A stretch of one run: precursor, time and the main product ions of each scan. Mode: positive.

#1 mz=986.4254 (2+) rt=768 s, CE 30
strong (>30%): 659.2869 660.2904
medium (5-30%): 525.1794 581.2424 582.2457 637.3053 638.3084 661.2935 675.2611

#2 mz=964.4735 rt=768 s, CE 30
strong (>30%): 525.1794 581.2420 582.2453 621.3096
medium (5-30%): 337.0231 393.0853 469.1176 526.1828 583.2487 622.3127 637.3043 638.3080 659.2869

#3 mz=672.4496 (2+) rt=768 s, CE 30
strong (>30%): 258.1696 354.2996 354.8013 368.3516
medium (5-30%): 123.1169 140.1432 212.1641 311.2939 355.3027 369.1822 369.3550 370.1853 397.3053 434.1570 561.1553 568.4556 584.2608 598.2413

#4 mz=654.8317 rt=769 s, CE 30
strong (>30%): 525.1791 581.2416 582.2451
medium (5-30%): 337.0226 393.0854 469.1163 526.1826 583.2478 637.3043 638.3079
weak (<5%): 57.0703

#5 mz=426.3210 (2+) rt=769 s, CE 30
strong (>30%): 123.1168 202.1070 311.2937 326.2682 326.7698 368.3514
medium (5-30%): 81.0704 140.1432 145.0493 184.1329 203.1105 312.2968 324.2162 327.2713 341.2427 369.3549 371.2208 402.2115

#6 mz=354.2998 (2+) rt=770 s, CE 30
strong (>30%): 58.0659 123.1168 258.1694 311.2936 368.3513
medium (5-30%): 57.0707 62.0608 81.0704 84.0813 91.0578 102.0916 140.1431 212.1640 259.1728 312.2974 354.2995 369.3548 397.3053

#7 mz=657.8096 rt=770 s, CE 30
strong (>30%): 527.1854 583.2479
medium (5-30%): 393.0856 394.0886 395.0913 525.1782 526.1832 528.1876 581.2415 582.2453 584.2500 585.2530 639.3100
weak (<5%): 57.0707

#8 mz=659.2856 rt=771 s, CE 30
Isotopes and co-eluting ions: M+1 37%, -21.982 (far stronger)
strong (>30%): 659.2862
medium (5-30%): 584.2501
weak (<5%): 391.1635 395.0901 527.1848 528.1882 582.2450 583.2466 585.2535

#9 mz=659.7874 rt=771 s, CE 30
strong (>30%): 73.2538 73.3653 391.1641
medium (5-30%): 585.2560

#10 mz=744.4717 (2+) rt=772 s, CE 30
strong (>30%): 326.2684 326.7700
medium (5-30%): 123.1168 184.1330 202.1071 311.2939 327.2715 339.2763 341.2427 368.3516 369.3549 426.3207 426.8224 611.4985

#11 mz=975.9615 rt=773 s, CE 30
strong (>30%): 581.2419 659.2863
medium (5-30%): 393.0854 525.1794 526.1829 582.2452 583.2481 637.3045 638.3079 639.3111 660.2896
weak (<5%): 337.0228 661.2923

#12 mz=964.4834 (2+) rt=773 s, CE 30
strong (>30%): 581.2425 621.3101 622.3135 637.3049
medium (5-30%): 393.0854 525.1799 565.2473 582.2457 583.2482 623.3162 638.3084 659.2868
weak (<5%): 526.1837 639.3112

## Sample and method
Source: Cricetulus griseus
Instrument: Thermo Q Exactive Orbitrap
Extract: acidified chloroform/methanol (1:2)
Material: Golgi membrane from CHO cells
Run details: chromatography: Reversed phase; ACQUITY BEH C8 column (2.1 × 100 mm, 1.7 µm); Golgi membrane sample
Data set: Analysis of short chain phosphatidylcholine (PC) on the Golgi membrane
Repository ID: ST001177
